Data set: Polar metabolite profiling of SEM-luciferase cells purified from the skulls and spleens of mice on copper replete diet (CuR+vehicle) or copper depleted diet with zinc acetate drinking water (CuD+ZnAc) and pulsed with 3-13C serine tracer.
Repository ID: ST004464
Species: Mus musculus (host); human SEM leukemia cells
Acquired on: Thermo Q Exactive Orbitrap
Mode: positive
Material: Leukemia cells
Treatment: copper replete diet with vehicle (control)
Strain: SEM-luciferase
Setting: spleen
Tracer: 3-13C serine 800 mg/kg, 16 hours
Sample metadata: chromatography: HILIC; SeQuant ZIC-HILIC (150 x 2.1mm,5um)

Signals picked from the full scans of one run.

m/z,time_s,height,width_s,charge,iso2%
523.938,706,1.8e5,18,-,-
524.922,706,9.3e4,15,-,-
370.079,706,6.8e4,11,-,-
215.014,707,2.4e5,25,-,-
565.948,707,9.7e4,16,-,-
260.178,707,6.9e4,27,-,-
172.140,707,6.8e4,25,-,-
705.906,708,9.4e4,19,-,-
508.910,708,6.4e4,8,-,-
119.085,710,1.7e5,7,-,-
422.013,710,1.3e5,29,-,-
709.901,712,3.0e5,56,-,-
404.987,712,1.9e5,20,-,-
296.034,712,1.0e5,78,-,-
152.056,712,8.9e4,33,-,-
284.187,712,8.8e4,94,-,-
343.243,712,8.2e4,28,-,-
416.326,712,5.9e4,7,-,-
128.106,712,5.7e4,9,-,-
173.132,712,5.5e4,15,-,-
365.030,713,2.9e5,12,-,-
429.264,713,2.7e5,198,1,-
215.079,713,2.0e5,33,-,-
621.159,713,8.6e4,12,-,-
415.251,713,8.5e4,141,-,-
324.276,713,8.0e4,77,-,-
433.306,713,7.5e4,63,-,-
100.075,713,7.0e4,120,-,-
173.136,713,6.6e4,26,-,-
214.142,714,7.4e4,44,-,-
201.232,714,7.0e4,238,-,-
244.148,714,6.6e4,69,-,-
297.231,714,6.6e4,19,-,-
196.132,714,6.1e4,6,-,-
458.297,714,6.0e4,9,-,-
241.150,714,5.6e4,15,-,-
443.279,715,3.5e5,111,-,-
119.085,715,1.7e5,5,-,-
828.393,715,1.7e5,37,-,-
325.029,715,1.2e5,21,-,-
118.082,715,9.9e4,39,-,-
301.273,715,7.6e4,18,-,-
166.070,715,7.3e4,26,-,-
310.299,715,7.3e4,9,-,-
238.103,715,6.3e4,25,-,-
226.068,715,5.8e4,9,-,-
398.974,716,3.3e5,18,-,-
437.067,716,2.3e5,81,-,-
161.095,716,6.2e4,26,-,-
266.165,716,5.6e4,8,-,-
710.188,717,2.3e5,54,-,-
606.050,717,1.1e5,13,-,-
706.336,717,9.2e4,14,-,-
340.987,717,7.4e4,14,-,-
208.095,717,6.6e4,11,-,-
254.205,717,6.0e4,21,-,-
710.331,719,1.6e5,7,-,-
177.086,719,6.9e4,27,-,-
164.070,719,5.8e4,15,-,-
152.016,719,5.8e4,16,-,-
710.045,720,3.1e5,35,-,-
709.758,720,2.0e5,43,-,-
245.228,720,1.7e5,19,-,-
363.897,720,7.5e4,20,-,-
285.196,720,7.2e4,20,-,-
177.142,720,6.0e4,19,-,-
621.408,721,2.2e5,89,-,-
828.058,721,2.2e5,28,-,-
270.998,721,2.1e5,12,-,-
234.072,721,1.7e5,23,-,-
266.043,721,1.6e5,13,-,-
464.912,721,1.6e5,21,-,-
194.084,721,1.3e5,43,-,-
286.970,721,1.2e5,13,-,-
249.018,721,1.2e5,8,-,-
198.036,721,1.2e5,29,-,-
413.984,721,8.5e4,13,-,-
230.135,721,8.4e4,34,-,-
238.085,721,7.4e4,22,-,-
455.077,721,7.1e4,15,-,-
172.115,721,6.6e4,25,-,-
182.044,721,5.1e4,11,-,-
993.483,723,6.0e4,26,-,-
202.107,723,5.4e4,12,-,-
292.979,724,1.2e5,13,-,-
259.931,724,1.1e5,19,-,-
993.685,724,1.0e5,21,-,-
284.982,727,2.0e5,20,-,-
827.891,727,1.7e5,40,3,-
709.615,727,1.1e5,44,-,-
175.180,727,9.2e4,70,-,-
299.150,727,7.7e4,93,-,-
427.063,727,7.5e4,11,-,-
272.178,727,7.3e4,111,-,-
382.323,727,7.3e4,6,-,-
228.155,727,6.9e4,25,-,-
350.289,727,6.7e4,56,-,-
149.059,727,5.7e4,22,-,-
168.101,727,5.5e4,8,-,-
428.059,728,3.3e5,16,-,-
